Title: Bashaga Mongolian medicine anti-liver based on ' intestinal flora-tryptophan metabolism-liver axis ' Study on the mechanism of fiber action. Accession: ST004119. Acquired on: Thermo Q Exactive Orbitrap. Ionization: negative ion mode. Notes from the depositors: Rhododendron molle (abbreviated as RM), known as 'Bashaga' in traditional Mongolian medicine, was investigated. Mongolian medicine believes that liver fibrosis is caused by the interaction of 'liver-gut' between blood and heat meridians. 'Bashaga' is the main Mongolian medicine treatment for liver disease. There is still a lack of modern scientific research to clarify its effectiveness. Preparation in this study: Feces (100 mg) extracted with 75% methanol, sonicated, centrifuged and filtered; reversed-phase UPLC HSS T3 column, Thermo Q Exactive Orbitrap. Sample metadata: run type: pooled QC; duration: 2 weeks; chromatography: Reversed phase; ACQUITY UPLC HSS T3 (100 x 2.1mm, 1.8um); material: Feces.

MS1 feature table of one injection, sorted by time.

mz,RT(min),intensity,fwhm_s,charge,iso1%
180.0659,2.50,3.9e5,8,-,-
281.0338,2.50,3.4e5,10,-,-
356.0841,2.50,3.0e5,8,-,-
222.9914,2.50,2.9e5,10,-,-
234.0075,2.50,2.8e5,12,-,-
357.0500,2.50,2.7e5,12,-,-
152.0342,2.50,2.6e5,10,-,-
260.0776,2.50,2.5e5,12,-,-
266.0784,2.50,2.4e5,6,-,-
245.0123,2.50,2.4e5,14,-,-
270.1098,2.50,2.2e5,12,-,-
170.0451,2.50,2.2e5,21,-,-
289.1406,2.50,2.2e5,10,-,-
677.1782,2.50,2.1e5,8,-,-
243.0985,2.50,2.1e5,12,-,-
223.0278,2.50,2.0e5,12,-,-
207.0327,2.50,1.9e5,10,-,-
321.0490,2.50,1.8e5,8,-,-
144.0656,2.50,1.7e5,15,-,-
249.0074,2.50,1.7e5,10,-,-
313.1407,2.50,1.5e5,10,-,-
164.0344,2.50,1.5e5,8,-,-
217.0173,2.50,1.5e5,16,-,-
195.0326,2.50,1.5e5,8,-,-
284.1254,2.50,1.4e5,12,-,-
240.0988,2.50,1.3e5,8,-,-
240.0876,2.50,1.3e5,14,-,-
246.0620,2.50,1.2e5,12,-,-
258.0621,2.50,1.2e5,10,-,-
332.1464,2.50,1.2e5,12,-,-
290.0343,2.50,1.2e5,8,-,-
531.1571,2.50,1.2e5,10,-,-
294.0292,2.50,1.2e5,10,-,-
191.0554,2.50,1.2e5,12,-,-
231.0984,2.50,1.2e5,12,-,-
294.1194,2.50,1.1e5,21,-,-
242.1145,2.50,1.0e5,10,-,-
140.0342,2.50,1.0e5,16,-,-
323.0997,2.50,9.8e4,12,-,-
175.0240,2.50,9.3e4,12,-,-
308.0447,2.50,9.2e4,14,-,-
485.1516,2.50,9.2e4,12,-,-
283.0494,2.50,9.1e4,14,-,-
244.1191,2.50,8.5e4,34,-,-
307.0607,2.50,8.4e4,8,-,-
296.1000,2.50,7.3e4,10,-,-
266.0341,2.50,7.1e4,10,-,-
317.0992,2.50,6.9e4,8,-,-
268.0943,2.50,6.3e4,27,-,-
345.1304,2.50,5.8e4,19,-,-
342.1307,2.50,5.4e4,19,-,-
230.0667,2.53,5.3e5,12,-,-
355.0996,2.53,4.4e5,8,-,-
273.0731,2.53,4.4e5,10,-,-
204.0872,2.53,3.6e5,12,-,-
221.0122,2.53,3.2e5,12,-,-
248.0233,2.53,2.9e5,12,-,-
839.2306,2.53,2.9e5,8,-,-
363.1126,2.53,2.8e5,6,-,-
272.0778,2.53,2.7e5,12,-,-
174.0764,2.53,2.5e5,12,-,-
120.0443,2.53,2.3e5,10,-,-
529.1410,2.53,2.3e5,8,-,-
250.0390,2.53,2.3e5,12,-,-
302.1359,2.53,2.3e5,14,-,-
203.0556,2.53,2.2e5,12,-,-
218.0666,2.53,2.2e5,10,-,-
316.1514,2.53,2.1e5,17,-,-
278.0342,2.53,2.1e5,14,-,-
209.0120,2.53,2.1e5,8,-,-
217.1190,2.53,2.0e5,10,-,-
253.0387,2.53,2.0e5,12,-,-
364.1256,2.53,2.0e5,8,-,-
173.0923,2.53,1.8e5,12,-,-
244.0826,2.53,1.8e5,25,-,-
234.0980,2.53,1.8e5,10,-,-
215.0557,2.53,1.7e5,15,-,-
282.0847,2.53,1.7e5,10,-,-
277.0387,2.53,1.7e5,10,-,-
307.0494,2.53,1.7e5,12,-,-
235.0280,2.53,1.6e5,12,-,-
267.0549,2.53,1.6e5,15,-,-
305.0811,2.53,1.6e5,14,-,-
130.0499,2.53,1.6e5,8,-,-
275.0785,2.53,1.5e5,8,-,-
265.0390,2.53,1.5e5,23,-,-
193.0170,2.53,1.4e5,21,-,-
230.0125,2.53,1.4e5,8,-,-
247.0282,2.53,1.4e5,22,-,-
285.1094,2.53,1.4e5,19,-,-
321.0291,2.53,1.4e5,10,-,-
306.1195,2.53,1.4e5,8,-,-
274.1409,2.53,1.4e5,8,-,-
210.0880,2.53,1.3e5,12,-,-
346.1619,2.53,1.3e5,12,-,-
340.1512,2.53,1.3e5,12,-,-
247.0821,2.53,1.3e5,10,-,-
263.0232,2.53,1.3e5,14,-,-
321.0761,2.53,1.3e5,12,-,-
301.1518,2.53,1.2e5,10,-,-
287.1250,2.53,1.2e5,14,-,-
196.0609,2.53,1.2e5,10,-,-
233.0665,2.53,1.1e5,8,-,-
373.1728,2.53,1.0e5,17,-,-
231.0508,2.53,1.0e5,17,-,-
319.0968,2.53,1.0e5,10,-,-
322.0604,2.53,1.0e5,14,-,-
336.0760,2.53,1.0e5,14,-,-
243.1349,2.53,9.6e4,14,-,-
199.0718,2.53,9.5e4,14,-,-
208.0611,2.53,9.4e4,10,-,-
245.0666,2.53,9.3e4,12,-,-
289.1044,2.53,8.5e4,10,-,-
301.1407,2.53,8.5e4,23,-,-
276.1090,2.53,8.5e4,21,-,-
318.1670,2.53,8.4e4,17,-,-
315.1200,2.53,8.0e4,12,-,-
229.0351,2.53,8.0e4,19,-,-
270.0620,2.53,7.8e4,12,-,-
328.1514,2.53,7.8e4,21,-,-
235.0822,2.53,7.7e4,10,-,-
331.1512,2.53,7.3e4,27,-,-
160.0243,2.53,7.2e4,27,-,-
374.1569,2.53,7.0e4,17,-,-
210.0768,2.53,6.8e4,14,-,-
274.0395,2.53,6.7e4,29,-,-
157.0133,2.53,6.5e4,14,-,-
214.0352,2.53,5.3e4,12,-,-
108.0442,2.56,5.2e5,8,-,-
255.0987,2.56,4.6e5,15,-,-
281.9711,2.56,3.6e5,8,-,-
276.0179,2.56,2.9e5,10,-,-
417.0973,2.56,2.9e5,8,-,-
214.0717,2.56,2.8e5,15,-,-
264.9684,2.56,2.8e5,6,-,-
291.0547,2.56,2.7e5,8,-,-
277.0866,2.56,2.6e5,8,-,-
261.0440,2.56,2.5e5,10,-,-
492.1838,2.56,2.4e5,6,-,-
215.1033,2.56,2.1e5,19,-,-
291.9956,2.56,2.0e5,15,-,-
196.0245,2.56,1.8e5,6,-,-
537.1941,2.56,1.8e5,12,-,-
205.0712,2.56,1.7e5,12,-,-
330.1672,2.56,1.7e5,15,-,-
237.0437,2.56,1.6e5,17,-,-
230.1144,2.56,1.5e5,8,-,-
515.1256,2.56,1.5e5,8,-,-
239.0594,2.56,1.4e5,8,-,-
295.0493,2.56,1.3e5,15,-,-
249.0978,2.56,1.3e5,10,-,-
237.0878,2.56,1.2e5,8,-,-
212.0560,2.56,1.2e5,27,-,-
234.0440,2.56,1.2e5,12,-,-
294.0659,2.56,1.2e5,10,-,-
136.0393,2.56,1.2e5,15,-,-
259.0938,2.56,1.1e5,12,-,-
283.1301,2.56,1.1e5,19,-,-
262.0932,2.56,1.1e5,16,-,-
276.0549,2.56,1.1e5,21,-,-
415.1723,2.56,1.0e5,19,-,-
293.0340,2.56,1.0e5,22,-,-
130.0863,2.56,9.6e4,12,-,-
209.0486,2.56,9.3e4,14,-,-
281.1143,2.56,9.1e4,25,-,-
314.0885,2.56,9.0e4,12,-,-
224.0562,2.56,9.0e4,34,-,-
333.0761,2.56,8.8e4,10,-,-
304.1041,2.56,8.5e4,14,-,-
254.0784,2.56,7.9e4,17,-,-
306.0655,2.56,6.7e4,12,-,-
288.0727,2.56,6.5e4,12,-,-
155.0340,2.56,6.3e4,21,-,-
186.0765,2.60,5.1e5,10,-,-
262.0393,2.60,3.2e5,12,-,-
264.0549,2.60,2.0e5,10,-,-
257.0780,2.60,1.5e5,12,-,-
321.1556,2.60,1.4e5,21,-,-
316.1878,2.60,1.2e5,8,-,-
363.1412,2.60,8.9e4,10,-,-
387.1416,2.60,8.4e4,12,-,-
289.0862,2.60,7.7e4,15,-,-
201.0400,2.60,7.3e4,19,-,-
184.0608,2.63,5.1e5,15,-,-
477.1722,2.63,4.3e5,8,1,29
215.1397,2.63,3.3e5,8,-,-
233.0124,2.63,2.9e5,10,-,-
304.0788,2.63,1.9e5,8,-,-
211.0720,2.63,1.7e5,17,-,-
235.1185,2.63,1.5e5,10,-,-
279.0547,2.63,1.4e5,30,-,-
298.0604,2.63,1.4e5,8,-,-
191.0919,2.63,1.1e5,10,-,-
540.1684,2.63,1.1e5,8,-,-
317.1356,2.63,9.3e4,21,-,-
261.0619,2.63,7.4e4,23,-,-
239.0671,2.63,7.4e4,13,-,-
337.0601,2.63,6.1e4,11,-,-
360.1780,2.63,5.5e4,15,-,-
165.0410,2.67,5.4e5,8,-,-
173.0812,2.67,5.3e5,19,-,-
246.0984,2.67,3.9e5,11,-,-
357.0798,2.67,3.5e5,8,-,-
173.0448,2.67,2.7e5,19,-,-
295.0858,2.67,2.3e5,13,-,-
344.1828,2.67,1.6e5,15,-,-
277.1195,2.67,1.6e5,8,-,-
293.1146,2.67,1.5e5,6,-,-
171.0655,2.67,1.5e5,15,-,-
242.0669,2.67,1.5e5,21,-,-
243.0510,2.67,1.4e5,15,-,-
221.0487,2.67,1.2e5,23,-,-
256.0827,2.67,1.2e5,40,-,-
286.0029,2.67,1.1e5,10,-,-
179.0377,2.67,1.1e5,8,-,-
228.0511,2.67,1.1e5,19,-,-
329.1356,2.67,1.0e5,11,-,-
219.0871,2.67,8.1e4,17,-,-
317.0811,2.67,8.0e4,15,-,-
217.0714,2.67,8.0e4,21,-,-
279.1352,2.67,6.9e4,11,-,-
253.0751,2.67,6.0e4,10,-,-
164.0708,2.70,3.7e5,8,-,-
215.0016,2.70,3.3e5,8,-,-
258.0984,2.70,3.2e5,11,-,-
230.9599,2.70,2.9e5,8,-,-
188.0922,2.70,2.7e5,17,-,-
178.0502,2.70,2.0e5,11,-,-
358.1987,2.70,2.0e5,15,-,-
271.0938,2.70,2.0e5,11,-,-
334.1413,2.70,1.8e5,8,-,-
198.0766,2.70,1.7e5,23,-,-
226.0718,2.70,1.6e5,17,-,-
289.0501,2.70,1.5e5,11,-,-
310.0023,2.70,1.5e5,6,-,-
230.1031,2.70,1.4e5,17,-,-
284.0599,2.70,1.3e5,8,-,-
223.0645,2.70,1.3e5,13,-,-
218.0126,2.70,1.2e5,15,-,-
213.9571,2.70,1.1e5,13,-,-
225.0878,2.70,9.5e4,19,-,-
143.0339,2.70,8.5e4,25,-,-
353.1361,2.70,8.3e4,13,-,-
297.1094,2.70,6.9e4,21,-,-
328.0521,2.70,6.9e4,15,-,-
199.0607,2.70,6.8e4,34,-,-
270.0985,2.70,6.5e4,23,-,-
375.0757,2.70,6.1e4,8,-,-
288.1091,2.70,5.5e4,11,-,-
258.1461,2.74,3.2e5,13,-,-
217.1190,2.74,2.6e5,11,-,-
244.1303,2.74,2.4e5,11,-,-
251.0597,2.74,2.1e5,17,-,-
269.1145,2.74,1.9e5,13,-,-
150.0551,2.74,1.8e5,19,-,-
307.1764,2.74,1.7e5,13,-,-
277.1294,2.74,1.7e5,17,-,-
299.1251,2.74,1.6e5,13,-,-
146.0812,2.74,1.4e5,8,-,-
139.0390,2.74,1.4e5,8,-,-
161.0459,2.74,1.0e5,8,-,-
213.0877,2.74,9.9e4,15,-,-
312.1202,2.74,8.8e4,17,-,-
286.0931,2.74,8.6e4,30,-,-
255.0534,2.74,7.6e4,23,-,-
301.0500,2.74,7.2e4,15,-,-
345.1778,2.74,6.5e4,13,-,-
205.1077,2.74,6.3e4,11,-,-
263.0774,2.74,6.1e4,21,-,-
315.0841,2.74,6.0e4,11,-,-
290.1245,2.74,5.0e4,13,-,-
182.0816,2.74,4.6e4,17,-,-
233.1028,2.78,5.3e5,11,-,-
231.0872,2.78,5.2e5,17,1,11
305.1609,2.78,4.8e5,17,1,22
231.1348,2.78,4.2e5,11,-,-
275.1139,2.78,3.7e5,15,-,-
273.1346,2.78,3.6e5,11,-,-
253.1194,2.78,3.6e5,13,-,-
245.0124,2.78,3.2e5,8,-,-
201.1239,2.78,3.1e5,8,-,-
299.0809,2.78,2.4e5,13,-,-
152.0344,2.78,2.0e5,8,-,-
200.0923,2.78,1.9e5,11,-,-
249.0440,2.78,1.1e5,21,-,-
158.0814,2.78,1.1e5,21,-,-
314.1249,2.78,7.8e4,17,-,-
191.0377,2.78,7.4e4,8,-,-
315.0656,2.78,6.3e4,17,-,-
270.0080,2.78,5.5e4,8,-,-
261.0981,2.78,5.0e4,15,-,-
189.0762,2.81,5.1e5,11,-,-
227.1399,2.81,5.1e5,11,-,-
368.0991,2.81,4.3e5,11,-,-
214.1081,2.81,2.5e5,17,-,-
176.0346,2.81,2.2e5,19,-,-
302.1724,2.81,2.2e5,9,-,-
201.0222,2.81,1.8e5,11,-,-
215.0492,2.81,1.7e5,13,-,-
269.0782,2.81,1.7e5,11,-,-
240.0513,2.81,1.5e5,13,-,-
273.0984,2.81,1.5e5,21,-,-
372.2141,2.81,1.5e5,11,-,-
202.1080,2.81,1.4e5,11,-,-
272.1618,2.81,1.4e5,9,-,-
229.0173,2.81,1.3e5,13,-,-
319.1401,2.81,1.3e5,15,-,-
187.0969,2.81,1.3e5,34,-,-
251.1037,2.81,1.1e5,13,-,-
236.0561,2.81,1.1e5,11,-,-
317.0338,2.81,9.5e4,19,-,-
338.0886,2.81,9.4e4,15,-,-
317.1246,2.81,9.0e4,15,-,-
784.1498,2.81,8.5e4,9,-,-
159.0654,2.81,8.5e4,32,-,-
222.0768,2.81,8.4e4,32,-,-
312.1932,2.81,8.3e4,11,-,-
273.1457,2.81,7.9e4,17,-,-
212.0925,2.81,7.6e4,15,-,-
255.9922,2.81,6.8e4,17,-,-
146.9225,2.81,6.7e4,21,-,-
363.0759,2.81,6.1e4,13,-,-
128.0091,2.81,5.9e4,23,-,-
212.0432,2.81,5.8e4,11,-,-
216.1238,2.81,5.3e4,9,-,-
169.0498,2.81,5.0e4,13,-,-
356.1828,2.81,4.0e4,17,-,-
261.0882,2.81,3.8e4,17,-,-
267.0910,2.85,5.4e5,9,-,-
124.0393,2.85,3.7e5,13,-,-
219.1234,2.85,3.3e5,15,-,-
228.0333,2.85,2.8e5,9,-,-
293.0704,2.85,2.5e5,11,-,-
303.1563,2.85,2.4e5,13,-,-
285.0552,2.85,2.2e5,9,-,-
311.1252,2.85,2.1e5,11,-,-
321.0653,2.85,2.0e5,17,-,-
323.0808,2.85,1.8e5,23,-,-
293.1509,2.85,1.8e5,13,-,-
261.0076,2.85,1.7e5,11,-,-
221.0929,2.85,1.7e5,11,-,-
205.0614,2.85,1.7e5,6,-,-
166.0501,2.85,1.6e5,19,-,-
397.2234,2.85,1.2e5,9,-,-
229.0715,2.85,1.2e5,34,-,-
284.1618,2.85,1.0e5,11,-,-
228.0875,2.85,9.3e4,34,-,-
285.1458,2.85,9.1e4,17,-,-
319.0494,2.85,8.1e4,26,-,-
287.0597,2.85,7.8e4,26,-,-
298.1773,2.85,7.1e4,9,-,-
314.1724,2.85,7.1e4,17,-,-
246.0443,2.85,7.1e4,11,-,-
290.0706,2.85,6.6e4,25,-,-
328.1881,2.85,6.6e4,13,-,-
443.2289,2.85,6.5e4,21,-,-
268.0828,2.85,6.0e4,28,-,-
393.1208,2.85,5.8e4,17,-,-
341.1830,2.85,5.3e4,13,-,-
349.1871,2.85,5.2e4,19,-,-
263.0597,2.88,4.8e5,21,-,-
284.1143,2.88,3.5e5,9,-,-
297.0662,2.88,3.2e5,9,-,-
179.0343,2.88,2.8e5,13,-,-
254.0671,2.88,2.2e5,21,-,-
216.0874,2.88,2.2e5,32,-,-
519.1443,2.88,1.3e5,17,-,-
326.2089,2.88,9.1e4,11,-,-
259.0282,2.88,8.8e4,25,-,-
309.1459,2.88,8.1e4,13,-,-
310.0936,2.88,6.0e4,28,-,-
276.0991,2.92,4.7e5,9,-,-
323.1614,2.92,4.4e5,11,-,-
383.0920,2.92,3.6e5,17,1,20
232.1090,2.92,3.2e5,6,-,-
263.0676,2.92,3.0e5,9,-,-
181.0711,2.92,1.1e5,13,-,-
283.0938,2.92,1.0e5,17,-,-
210.0403,2.92,1.0e5,13,-,-
146.0238,2.92,9.9e4,19,-,-
210.0767,2.92,7.9e4,13,-,-
256.1191,2.92,7.2e4,13,-,-
366.1305,2.92,7.2e4,17,-,-
223.1086,2.92,5.7e4,13,-,-
185.0813,2.92,5.6e4,15,-,-
342.1671,2.92,4.9e4,21,-,-
209.0663,2.92,4.2e4,13,-,-
321.1013,2.95,4.1e5,21,1,33
175.0968,2.95,3.2e5,9,-,-
341.0626,2.95,3.1e5,9,-,-
187.0605,2.95,2.9e5,19,-,-
203.0920,2.95,2.9e5,19,-,-
230.9967,2.95,2.0e5,11,-,-
273.0441,2.95,1.4e5,9,-,-
332.0780,2.95,1.3e5,13,-,-
225.0765,2.95,1.2e5,15,-,-
245.1028,2.95,9.4e4,32,-,-
267.0987,2.95,9.3e4,8,-,-
146.9650,2.95,8.8e4,23,-,-
352.1043,2.95,7.8e4,15,-,-
